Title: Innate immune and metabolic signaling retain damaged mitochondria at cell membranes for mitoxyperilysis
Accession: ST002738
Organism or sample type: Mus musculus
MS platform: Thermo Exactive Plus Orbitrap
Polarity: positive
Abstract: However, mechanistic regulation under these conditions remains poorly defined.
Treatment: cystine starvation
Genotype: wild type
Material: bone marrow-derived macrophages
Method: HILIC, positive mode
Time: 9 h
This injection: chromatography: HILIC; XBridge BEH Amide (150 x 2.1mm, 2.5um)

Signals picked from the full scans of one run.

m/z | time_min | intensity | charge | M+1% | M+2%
378.241 | 9.69 | 6.0e5 | - | - | -
363.205 | 9.69 | 5.9e5 | - | - | -
303.076 | 9.69 | 5.9e5 | - | - | -
325.058 | 9.69 | 5.1e5 | - | - | -
146.092 | 9.69 | 4.0e5 | - | - | -
174.055 | 9.69 | 3.0e5 | - | - | -
473.264 | 9.69 | 2.6e5 | - | - | -
88.021 | 9.69 | 2.6e5 | - | - | -
166.086 | 9.73 | 2.5e6 | 1 | 9 | -
384.194 | 9.73 | 1.4e6 | 1 | 17 | -
240.206 | 9.73 | 8.9e5 | 1 | 13 | -
243.182 | 9.73 | 6.9e5 | 2 | 29 | -
412.225 | 9.73 | 4.9e5 | - | - | -
394.196 | 9.73 | 4.0e5 | - | - | -
362.173 | 9.73 | 3.7e5 | - | - | -
439.254 | 9.73 | 3.0e5 | - | - | -
337.273 | 9.73 | 2.3e5 | - | - | -
339.136 | 9.77 | 3.0e6 | 1 | 17 | -
397.189 | 9.77 | 9.2e5 | - | - | -
361.118 | 9.77 | 6.7e5 | - | - | -
407.231 | 9.77 | 3.2e5 | - | - | -
420.226 | 9.77 | 3.1e5 | - | - | -
776.556 | 9.77 | 2.7e5 | - | - | -
810.598 | 9.77 | 2.7e5 | - | - | -
298.309 | 9.77 | 2.6e5 | - | - | -
349.178 | 9.77 | 2.5e5 | - | - | -
123.079 | 9.81 | 1.7e6 | - | - | -
750.539 | 9.81 | 6.9e5 | 1 | 41 | -
748.524 | 9.81 | 5.0e5 | - | - | -
396.157 | 9.81 | 4.2e5 | - | - | -
441.215 | 9.81 | 3.9e5 | - | - | -
353.152 | 9.81 | 3.8e5 | - | - | -
104.992 | 9.81 | 3.4e5 | - | - | -
313.273 | 9.81 | 2.3e5 | - | - | -
297.089 | 9.85 | 9.8e5 | - | - | -
724.524 | 9.85 | 9.1e5 | 1 | 48 | -
355.131 | 9.85 | 7.0e5 | - | - | -
103.955 | 9.85 | 5.4e5 | - | - | -
784.582 | 9.85 | 4.9e5 | - | - | -
311.257 | 9.85 | 4.4e5 | - | - | -
